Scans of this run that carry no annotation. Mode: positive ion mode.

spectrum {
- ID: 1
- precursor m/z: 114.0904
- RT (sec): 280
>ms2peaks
88.706(14),
97.204(4),
98.419(2),
111.512(7),
111.537(13),
114.093(100)
}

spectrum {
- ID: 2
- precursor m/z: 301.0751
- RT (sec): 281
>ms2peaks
125.091(27),
130.039(27),
167.042(31),
181.113(24),
187.123(28),
225.192(32),
270.125(26),
278.859(28),
281.168(25),
301.076(100)
}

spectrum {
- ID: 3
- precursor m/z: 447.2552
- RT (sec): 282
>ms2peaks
99.047(58),
121.040(52),
133.063(100),
227.129(87),
241.145(82),
245.133(45),
246.135(62),
246.165(48),
259.150(62),
411.236(84)
}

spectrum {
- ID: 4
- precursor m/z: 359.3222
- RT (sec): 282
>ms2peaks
106.049(72),
111.080(58),
189.067(67),
196.115(67),
240.229(100),
256.224(72),
287.082(57),
319.673(56),
328.116(62),
357.278(84)
}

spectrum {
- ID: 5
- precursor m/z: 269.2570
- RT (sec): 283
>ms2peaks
196.232(8),
205.122(8),
209.185(12),
235.171(8),
239.111(10),
247.114(14),
250.145(8),
251.162(8),
262.216(8),
269.257(100)
}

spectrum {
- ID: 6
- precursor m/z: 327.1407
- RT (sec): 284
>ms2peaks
84.102(8),
125.091(7),
141.117(8),
145.100(7),
189.111(7),
211.058(8),
211.167(7),
225.084(8),
300.165(8),
327.139(100)
}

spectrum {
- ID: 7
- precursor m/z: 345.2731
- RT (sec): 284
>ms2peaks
143.097(43),
164.083(30),
166.132(30),
189.070(34),
226.214(100),
227.219(43),
240.226(33),
300.262(32),
316.153(32),
333.068(30)
}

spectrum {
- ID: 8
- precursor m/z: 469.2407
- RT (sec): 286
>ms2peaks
209.947(30),
229.120(30),
355.167(31),
364.282(40),
381.299(33),
424.275(33),
427.126(40),
466.298(52),
467.257(42),
469.238(100)
}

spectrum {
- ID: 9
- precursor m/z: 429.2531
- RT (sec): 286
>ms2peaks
149.127(90),
166.139(68),
201.127(59),
267.167(65),
270.171(58),
395.245(84),
399.251(100),
405.249(61),
412.722(63),
429.253(100)
}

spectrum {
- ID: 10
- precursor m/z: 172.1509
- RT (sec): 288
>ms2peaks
114.095(21),
116.032(19),
128.106(35),
129.093(26),
138.131(22),
142.119(28),
148.022(16),
150.017(23),
156.143(18),
172.149(100)
}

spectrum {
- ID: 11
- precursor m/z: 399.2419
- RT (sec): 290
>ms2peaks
140.029(56),
211.130(54),
244.089(52),
256.091(52),
283.236(76),
284.160(53),
308.101(52),
309.250(59),
368.181(67),
397.220(100)
}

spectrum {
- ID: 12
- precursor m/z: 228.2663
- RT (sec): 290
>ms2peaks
81.069(32),
105.030(38),
151.131(34),
155.077(37),
167.112(36),
177.017(43),
180.058(36),
209.076(30),
209.159(42),
228.270(100)
}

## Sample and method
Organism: Homo sapiens
Instrument: maXis
Study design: Forensic study of skin chemistry from swabs of volunteers' hands (fingers and palm) and of their personal objects such as phones, keys and wallets. Samples come from many healthy volunteers, analysed by LC-MS/MS.
Method: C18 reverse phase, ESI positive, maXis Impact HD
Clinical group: healthy
Material: skin swab, palm
Extract: ethanol-water (1:1)
Project: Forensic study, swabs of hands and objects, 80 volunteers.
